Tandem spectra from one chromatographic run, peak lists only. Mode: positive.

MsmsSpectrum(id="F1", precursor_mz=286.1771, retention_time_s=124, mz=[98.076, 136.094, 138.113, 139.068, 157.117, 181.087, 181.124, 182.125, 209.124, 210.132, 227.136, 228.144, 251.163, 269.159], intensity=[6, 8, 5, 12, 5, 5, 100, 17, 67, 6, 35, 6, 5, 7])

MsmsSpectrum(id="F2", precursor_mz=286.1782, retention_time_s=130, mz=[98.074, 136.096, 138.112, 139.071, 167.071, 181.124, 182.127, 199.140, 208.137, 209.123, 210.126, 226.159, 227.137, 251.150], intensity=[7, 6, 6, 7, 5, 100, 15, 6, 6, 83, 8, 6, 55, 6])

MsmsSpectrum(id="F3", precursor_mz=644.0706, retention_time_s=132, mz=[112.067, 130.127, 162.049, 226.151, 283.973, 286.188, 294.025, 302.194, 324.102, 333.029, 346.091, 359.065, 382.106, 391.208], intensity=[100, 7, 6, 10, 6, 8, 7, 8, 14, 9, 14, 6, 6, 7])

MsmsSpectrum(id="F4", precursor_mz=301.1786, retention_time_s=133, mz=[112.102, 127.106, 128.109, 129.122, 141.124, 155.102, 156.099, 169.125, 184.139, 191.020, 197.118, 226.153, 231.133, 244.168], intensity=[11, 100, 10, 9, 34, 33, 9, 29, 8, 7, 9, 30, 7, 42])

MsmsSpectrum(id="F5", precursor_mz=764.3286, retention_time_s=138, mz=[130.068, 148.082, 195.104, 213.120, 231.131, 241.120, 259.132, 260.134, 370.180, 388.194, 389.203, 406.210, 407.212, 428.188], intensity=[12, 100, 10, 22, 46, 85, 57, 11, 25, 46, 16, 74, 10, 13])

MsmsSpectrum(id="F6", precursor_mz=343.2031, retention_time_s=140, mz=[115.104, 127.109, 152.078, 154.083, 172.136, 173.117, 181.125, 206.125, 209.125, 215.146, 223.160, 251.149, 268.184, 286.196], intensity=[20, 14, 15, 16, 11, 11, 52, 11, 100, 45, 11, 28, 31, 27])

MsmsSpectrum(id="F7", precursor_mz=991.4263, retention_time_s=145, mz=[127.059, 145.071, 146.077, 156.105, 163.084, 164.084, 245.147, 289.136, 325.163, 326.165, 326.228, 327.153, 374.255, 487.243], intensity=[7, 51, 10, 5, 52, 9, 5, 4, 100, 21, 4, 7, 4, 7])

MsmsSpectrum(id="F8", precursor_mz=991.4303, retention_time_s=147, mz=[97.040, 127.060, 145.072, 159.103, 163.086, 164.088, 253.111, 289.144, 325.163, 326.160, 487.254, 501.281, 556.689, 819.104], intensity=[4, 16, 69, 4, 44, 5, 5, 7, 100, 18, 6, 4, 5, 4])

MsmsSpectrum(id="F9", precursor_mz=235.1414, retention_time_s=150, mz=[95.069, 98.075, 110.087, 111.092, 149.093, 154.103, 154.129, 162.128, 166.084, 190.126, 191.168, 207.153, 217.140, 218.144], intensity=[4, 3, 100, 7, 10, 5, 3, 20, 9, 3, 4, 15, 14, 5])

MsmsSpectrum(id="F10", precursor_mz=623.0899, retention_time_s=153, mz=[289.985, 332.003, 352.015, 354.008, 394.031, 414.040, 416.037, 456.056, 458.054, 476.064, 478.062, 540.087, 541.091, 558.101], intensity=[7, 13, 10, 6, 24, 15, 14, 21, 7, 22, 38, 100, 14, 34])

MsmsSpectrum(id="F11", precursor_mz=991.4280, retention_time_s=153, mz=[127.057, 145.072, 163.083, 164.087, 181.104, 271.190, 289.137, 290.133, 325.163, 326.167, 327.165, 377.184, 434.205, 487.236], intensity=[4, 29, 47, 3, 5, 2, 7, 3, 100, 13, 3, 4, 2, 10])

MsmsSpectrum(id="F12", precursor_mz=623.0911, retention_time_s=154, mz=[289.987, 332.004, 352.015, 354.011, 394.029, 414.040, 416.036, 456.057, 458.054, 476.066, 478.062, 540.087, 541.091, 558.101], intensity=[8, 15, 9, 6, 26, 14, 15, 19, 7, 24, 42, 100, 16, 35])

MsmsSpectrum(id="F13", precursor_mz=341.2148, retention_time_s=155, mz=[117.076, 130.068, 147.101, 148.103, 151.142, 158.117, 169.092, 195.105, 201.098, 211.142, 212.141, 227.143, 244.167, 245.168], intensity=[6, 26, 21, 13, 6, 7, 9, 11, 7, 7, 6, 14, 100, 10])

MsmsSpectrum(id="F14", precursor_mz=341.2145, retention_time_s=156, mz=[122.073, 127.115, 130.071, 131.063, 147.098, 148.098, 153.090, 185.119, 189.120, 195.108, 211.142, 227.136, 244.165, 245.175], intensity=[6, 7, 18, 8, 31, 7, 7, 6, 6, 7, 5, 17, 100, 8])

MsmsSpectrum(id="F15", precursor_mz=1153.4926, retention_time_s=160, mz=[112.065, 127.055, 145.071, 163.083, 187.097, 289.138, 308.118, 325.164, 326.177, 482.307, 487.243, 488.242, 488.268, 587.005], intensity=[3, 6, 13, 17, 3, 4, 5, 100, 9, 3, 26, 5, 6, 3])

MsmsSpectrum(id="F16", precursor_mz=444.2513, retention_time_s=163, mz=[129.121, 130.107, 139.071, 147.134, 152.076, 187.103, 204.000, 204.165, 205.166, 223.109, 224.117, 239.156, 294.144, 426.262], intensity=[70, 87, 26, 50, 35, 28, 27, 100, 35, 44, 26, 28, 28, 53])

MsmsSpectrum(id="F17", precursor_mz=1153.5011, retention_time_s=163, mz=[112.070, 145.070, 163.084, 164.089, 289.134, 290.135, 325.162, 326.161, 328.125, 487.236, 488.247, 649.319, 650.353, 851.388], intensity=[2, 14, 34, 4, 3, 4, 100, 15, 3, 17, 4, 8, 3, 3])

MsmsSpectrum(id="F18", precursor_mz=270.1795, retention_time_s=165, mz=[98.077, 110.085, 141.086, 165.128, 166.967, 183.141, 186.997, 191.072, 193.122, 210.155, 211.139, 212.141, 228.178], intensity=[3, 8, 7, 11, 3, 8, 3, 3, 2, 5, 100, 15, 3])

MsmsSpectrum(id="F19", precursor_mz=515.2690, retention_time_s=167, mz=[112.080, 155.074, 170.074, 172.097, 187.095, 205.112, 230.070, 306.207, 311.195, 312.211, 344.206, 351.195, 386.242, 388.247], intensity=[27, 76, 40, 46, 42, 73, 28, 27, 100, 28, 42, 26, 62, 29])

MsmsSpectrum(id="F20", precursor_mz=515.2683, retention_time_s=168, mz=[148.084, 155.067, 169.137, 191.065, 200.132, 205.111, 269.171, 294.160, 311.194, 340.223, 344.202, 345.202, 386.243, 481.269], intensity=[46, 89, 42, 49, 37, 73, 51, 40, 86, 38, 33, 47, 100, 32])

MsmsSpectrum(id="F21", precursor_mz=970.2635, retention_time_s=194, mz=[112.068, 127.057, 145.072, 163.085, 324.108, 325.111, 325.167, 346.096, 435.167, 629.213, 630.197, 647.207, 648.208, 669.200], intensity=[48, 5, 5, 7, 100, 10, 12, 9, 4, 9, 5, 33, 12, 5])

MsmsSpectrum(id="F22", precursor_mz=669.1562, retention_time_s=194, mz=[112.067, 134.053, 189.114, 226.113, 235.033, 279.100, 282.014, 324.104, 346.062, 346.097, 348.106, 363.088, 622.125, 623.133], intensity=[31, 31, 9, 14, 15, 8, 10, 10, 9, 77, 8, 8, 100, 16])

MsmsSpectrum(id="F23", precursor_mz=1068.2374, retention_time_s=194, mz=[112.068, 134.056, 204.140, 324.107, 325.114, 326.104, 367.187, 435.172, 464.237, 647.216, 648.223, 670.212, 793.326, 1008.238], intensity=[40, 8, 7, 100, 19, 6, 5, 7, 5, 84, 19, 7, 5, 7])

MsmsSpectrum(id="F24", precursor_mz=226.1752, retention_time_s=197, mz=[105.048, 125.090, 126.091, 133.072, 141.086, 153.159, 154.097, 166.972, 181.163, 182.155, 184.982, 202.998, 209.160, 210.161], intensity=[7, 79, 17, 8, 14, 6, 59, 11, 14, 9, 9, 12, 100, 15])

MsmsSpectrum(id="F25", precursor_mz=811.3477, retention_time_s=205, mz=[112.067, 127.057, 128.062, 145.023, 145.070, 146.143, 163.086, 271.134, 289.133, 325.164, 326.167, 359.052, 404.705, 410.111], intensity=[15, 21, 7, 7, 100, 7, 34, 7, 13, 52, 8, 6, 8, 6])

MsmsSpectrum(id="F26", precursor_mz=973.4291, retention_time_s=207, mz=[97.041, 145.074, 146.072, 163.083, 164.088, 271.122, 289.140, 297.169, 325.164, 326.171, 487.239, 503.982, 518.097, 519.989], intensity=[15, 58, 7, 81, 16, 11, 15, 8, 100, 9, 13, 9, 8, 8])

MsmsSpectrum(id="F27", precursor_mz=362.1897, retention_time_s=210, mz=[124.062, 130.070, 131.071, 141.059, 148.084, 149.087, 152.077, 169.062, 170.050, 182.072, 199.101, 217.116, 263.126, 266.019], intensity=[10, 52, 12, 13, 26, 12, 11, 100, 14, 11, 15, 30, 49, 12])

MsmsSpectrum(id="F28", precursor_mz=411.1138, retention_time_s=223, mz=[97.048, 134.051, 153.014, 155.054, 156.059, 174.043, 175.016, 175.101, 189.120, 199.051, 200.052, 217.065, 243.051, 272.171], intensity=[3, 2, 4, 12, 3, 3, 3, 2, 2, 100, 6, 54, 2, 2])

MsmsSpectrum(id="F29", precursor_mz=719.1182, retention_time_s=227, mz=[287.014, 305.033, 312.998, 331.019, 349.030, 350.033, 367.051, 409.105, 427.113, 463.080, 489.059, 507.074, 525.092, 622.121], intensity=[9, 6, 11, 42, 100, 13, 16, 7, 11, 6, 13, 19, 27, 8])

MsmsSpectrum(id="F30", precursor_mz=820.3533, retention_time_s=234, mz=[109.048, 127.059, 145.072, 163.085, 289.131, 325.165, 326.173, 357.254, 487.241, 490.271, 497.913, 541.213, 622.128, 691.861], intensity=[9, 8, 42, 53, 10, 100, 18, 7, 16, 7, 10, 7, 8, 8])

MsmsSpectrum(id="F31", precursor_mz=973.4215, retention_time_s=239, mz=[127.056, 145.072, 163.085, 181.097, 325.166, 326.168, 367.128, 415.265, 487.227, 586.529, 688.086, 817.099, 856.145, 859.015], intensity=[12, 63, 81, 8, 100, 17, 8, 7, 9, 8, 7, 7, 8, 7])

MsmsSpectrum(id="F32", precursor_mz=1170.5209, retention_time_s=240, mz=[127.057, 145.074, 146.075, 163.086, 289.115, 289.140, 290.147, 325.164, 326.170, 447.762, 487.243, 488.245, 727.217, 732.001], intensity=[9, 21, 6, 44, 7, 6, 6, 100, 14, 6, 12, 9, 6, 8])

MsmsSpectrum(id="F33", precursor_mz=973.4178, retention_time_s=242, mz=[127.057, 128.061, 145.070, 163.088, 165.093, 226.120, 247.122, 271.129, 289.134, 290.135, 325.164, 393.923, 515.143, 675.384], intensity=[26, 7, 54, 52, 9, 9, 7, 9, 13, 9, 100, 7, 7, 7])

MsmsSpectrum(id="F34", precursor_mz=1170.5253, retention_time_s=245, mz=[97.037, 145.071, 163.086, 164.087, 215.088, 269.136, 289.136, 325.163, 326.166, 487.249, 488.237, 679.225, 785.520, 903.404], intensity=[5, 9, 25, 10, 5, 5, 7, 100, 22, 10, 6, 6, 5, 6])

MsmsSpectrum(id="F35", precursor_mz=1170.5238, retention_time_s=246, mz=[145.070, 163.083, 195.105, 241.182, 289.138, 290.143, 307.159, 325.164, 326.173, 327.164, 343.173, 487.244, 747.543, 879.322], intensity=[28, 18, 3, 5, 8, 8, 5, 100, 16, 5, 6, 8, 3, 4])

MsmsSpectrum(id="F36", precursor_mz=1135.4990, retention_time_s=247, mz=[109.043, 145.071, 163.084, 289.140, 325.164, 325.260, 326.170, 348.152, 487.240, 547.020, 631.324, 649.886, 650.299, 826.230], intensity=[4, 11, 23, 4, 100, 4, 19, 6, 12, 4, 4, 4, 4, 4])

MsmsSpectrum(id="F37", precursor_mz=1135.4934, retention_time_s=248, mz=[97.043, 127.060, 145.072, 163.084, 163.139, 165.094, 289.135, 325.163, 326.168, 327.173, 450.135, 487.244, 498.232, 702.384], intensity=[4, 8, 28, 40, 4, 5, 10, 100, 16, 5, 4, 11, 5, 5])

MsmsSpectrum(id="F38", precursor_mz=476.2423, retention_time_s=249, mz=[102.083, 127.105, 133.080, 141.128, 143.106, 182.068, 187.136, 188.139, 215.132, 227.101, 244.131, 245.124, 344.227, 473.293], intensity=[10, 20, 22, 12, 16, 11, 100, 22, 38, 45, 39, 11, 11, 12])

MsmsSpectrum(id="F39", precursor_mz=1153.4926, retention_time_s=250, mz=[127.058, 145.070, 146.071, 163.085, 181.093, 311.165, 325.164, 326.164, 327.167, 348.112, 368.244, 487.243, 851.227, 1062.378], intensity=[4, 22, 4, 27, 5, 4, 100, 16, 6, 4, 5, 4, 5, 5])

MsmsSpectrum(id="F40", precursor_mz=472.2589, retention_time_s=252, mz=[152.106, 181.129, 187.101, 187.135, 205.115, 206.114, 209.123, 226.159, 227.099, 251.150, 268.181, 308.192, 343.223, 344.223], intensity=[34, 37, 36, 66, 83, 29, 61, 51, 33, 62, 100, 31, 69, 28])

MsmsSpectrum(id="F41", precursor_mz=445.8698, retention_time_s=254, mz=[113.051, 152.078, 249.909, 252.961, 260.170, 267.930, 268.928, 270.976, 285.941, 286.950, 288.943, 346.127, 347.906, 365.921], intensity=[14, 19, 49, 26, 11, 67, 10, 28, 100, 9, 9, 9, 13, 25])

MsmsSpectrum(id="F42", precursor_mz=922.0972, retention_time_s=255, mz=[97.040, 98.995, 117.019, 196.995, 294.988, 325.164, 334.736, 350.945, 430.935, 448.944, 487.258, 528.904, 649.300, 678.086], intensity=[14, 27, 13, 78, 20, 66, 17, 38, 100, 21, 16, 35, 23, 17])

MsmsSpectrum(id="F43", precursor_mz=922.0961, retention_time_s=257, mz=[99.000, 163.085, 196.989, 300.212, 325.169, 332.934, 350.958, 430.929, 472.290, 477.679, 488.244, 528.913, 529.233, 649.318], intensity=[25, 24, 51, 11, 72, 44, 70, 100, 14, 13, 10, 15, 11, 22])

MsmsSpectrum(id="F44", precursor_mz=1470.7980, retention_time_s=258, mz=[98.999, 196.992, 294.986, 392.979, 490.969, 491.957, 588.963, 590.981, 686.946, 784.947, 882.939, 883.277, 980.927, 1078.964], intensity=[5, 80, 100, 87, 92, 5, 58, 6, 27, 25, 18, 4, 8, 5])

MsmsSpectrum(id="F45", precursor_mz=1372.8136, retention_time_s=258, mz=[196.990, 294.985, 343.100, 392.978, 441.094, 442.096, 490.969, 492.986, 588.958, 686.944, 784.941, 882.927, 882.972, 980.938], intensity=[65, 66, 6, 100, 7, 4, 61, 5, 51, 18, 12, 5, 4, 5])

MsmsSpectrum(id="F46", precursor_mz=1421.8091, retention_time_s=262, mz=[99.009, 196.994, 245.115, 294.985, 296.987, 392.978, 490.970, 538.101, 588.963, 686.955, 784.945, 882.944, 980.926, 1078.913], intensity=[5, 100, 5, 77, 7, 71, 56, 6, 43, 36, 17, 17, 11, 7])

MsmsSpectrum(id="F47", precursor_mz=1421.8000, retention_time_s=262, mz=[196.990, 294.983, 392.977, 394.996, 441.106, 490.965, 539.091, 588.961, 590.964, 686.954, 784.944, 882.939, 980.932, 1176.924], intensity=[100, 69, 72, 6, 7, 51, 5, 28, 7, 16, 32, 16, 10, 7])

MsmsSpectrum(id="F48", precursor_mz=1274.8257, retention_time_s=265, mz=[99.000, 196.991, 198.997, 294.985, 295.144, 392.978, 394.988, 490.971, 491.972, 492.975, 588.968, 589.945, 686.956, 992.530], intensity=[3, 62, 4, 100, 3, 61, 7, 50, 5, 4, 15, 3, 5, 3])

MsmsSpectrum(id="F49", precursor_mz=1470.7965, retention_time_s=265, mz=[99.001, 196.992, 294.984, 392.980, 394.978, 490.971, 588.964, 590.972, 686.959, 784.950, 882.947, 980.929, 1078.948, 1176.905], intensity=[5, 100, 84, 93, 6, 86, 58, 7, 28, 22, 18, 7, 3, 3])

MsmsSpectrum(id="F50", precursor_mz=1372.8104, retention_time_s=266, mz=[98.999, 196.992, 294.984, 392.976, 394.980, 490.970, 492.968, 588.961, 590.965, 593.315, 686.950, 784.952, 882.936, 980.940], intensity=[6, 72, 100, 90, 6, 72, 6, 38, 6, 3, 22, 19, 12, 4])

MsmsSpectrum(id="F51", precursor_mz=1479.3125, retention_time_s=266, mz=[196.992, 294.987, 312.007, 392.977, 490.964, 508.007, 588.967, 605.995, 686.936, 784.945, 801.973, 882.942, 899.971, 1095.960], intensity=[100, 67, 8, 45, 21, 8, 17, 8, 15, 13, 9, 7, 7, 7])

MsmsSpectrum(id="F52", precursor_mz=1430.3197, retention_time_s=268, mz=[98.997, 196.992, 294.982, 392.977, 409.997, 414.964, 445.888, 490.974, 507.997, 588.956, 606.006, 648.893, 686.953, 703.993], intensity=[15, 100, 79, 29, 15, 15, 11, 17, 10, 22, 11, 12, 19, 15])

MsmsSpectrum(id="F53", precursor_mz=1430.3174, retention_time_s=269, mz=[196.992, 218.976, 294.982, 392.973, 410.025, 490.962, 588.958, 605.992, 686.947, 704.000, 708.938, 784.940, 801.978, 899.953], intensity=[100, 14, 58, 55, 10, 27, 13, 10, 22, 11, 9, 15, 20, 16])

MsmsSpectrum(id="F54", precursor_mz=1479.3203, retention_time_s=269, mz=[196.991, 199.001, 214.023, 294.983, 392.976, 414.960, 490.971, 507.993, 588.951, 605.987, 686.956, 703.973, 784.953, 980.926], intensity=[100, 10, 11, 56, 50, 10, 21, 13, 16, 6, 21, 9, 7, 6])

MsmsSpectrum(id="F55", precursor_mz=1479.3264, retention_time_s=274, mz=[196.992, 283.117, 294.986, 392.974, 414.964, 490.969, 507.997, 588.969, 605.983, 610.957, 686.945, 708.939, 899.950, 904.924], intensity=[100, 9, 81, 38, 11, 30, 8, 18, 10, 8, 17, 11, 10, 9])

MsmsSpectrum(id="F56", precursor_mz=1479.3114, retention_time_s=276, mz=[116.035, 196.991, 294.981, 392.978, 490.971, 508.007, 512.960, 588.954, 686.951, 801.974, 806.937, 899.975, 904.921, 997.961], intensity=[9, 100, 60, 38, 27, 13, 14, 21, 12, 16, 11, 16, 10, 13])

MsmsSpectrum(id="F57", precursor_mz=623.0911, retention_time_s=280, mz=[289.988, 332.006, 352.015, 354.011, 394.032, 414.041, 416.037, 456.060, 458.055, 476.068, 478.064, 540.091, 541.094, 558.105], intensity=[7, 12, 9, 5, 21, 16, 14, 18, 7, 24, 38, 100, 12, 34])

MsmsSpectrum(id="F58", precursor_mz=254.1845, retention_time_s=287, mz=[97.094, 98.077, 112.104, 125.092, 126.095, 166.161, 167.144, 176.992, 194.159, 195.142, 196.145, 220.141, 237.175, 238.968], intensity=[7, 9, 4, 9, 5, 8, 71, 11, 50, 100, 16, 6, 5, 4])

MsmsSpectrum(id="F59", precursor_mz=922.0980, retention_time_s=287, mz=[136.962, 270.992, 325.158, 332.938, 338.251, 350.945, 382.699, 430.930, 445.901, 448.968, 462.330, 478.260, 487.271, 790.110], intensity=[12, 8, 13, 9, 8, 20, 8, 100, 25, 8, 8, 9, 8, 8])

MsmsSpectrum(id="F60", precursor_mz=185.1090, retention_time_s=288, mz=[114.076, 123.113, 137.091, 140.093, 141.126, 157.121, 167.103, 168.091, 170.101, 183.116], intensity=[59, 31, 24, 24, 30, 100, 15, 44, 25, 18])

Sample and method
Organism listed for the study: Colostethus panamansis
MS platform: maXis
Medium: R2A broth
Setting: dorsal skin
Extract: ethyl acetate
Project: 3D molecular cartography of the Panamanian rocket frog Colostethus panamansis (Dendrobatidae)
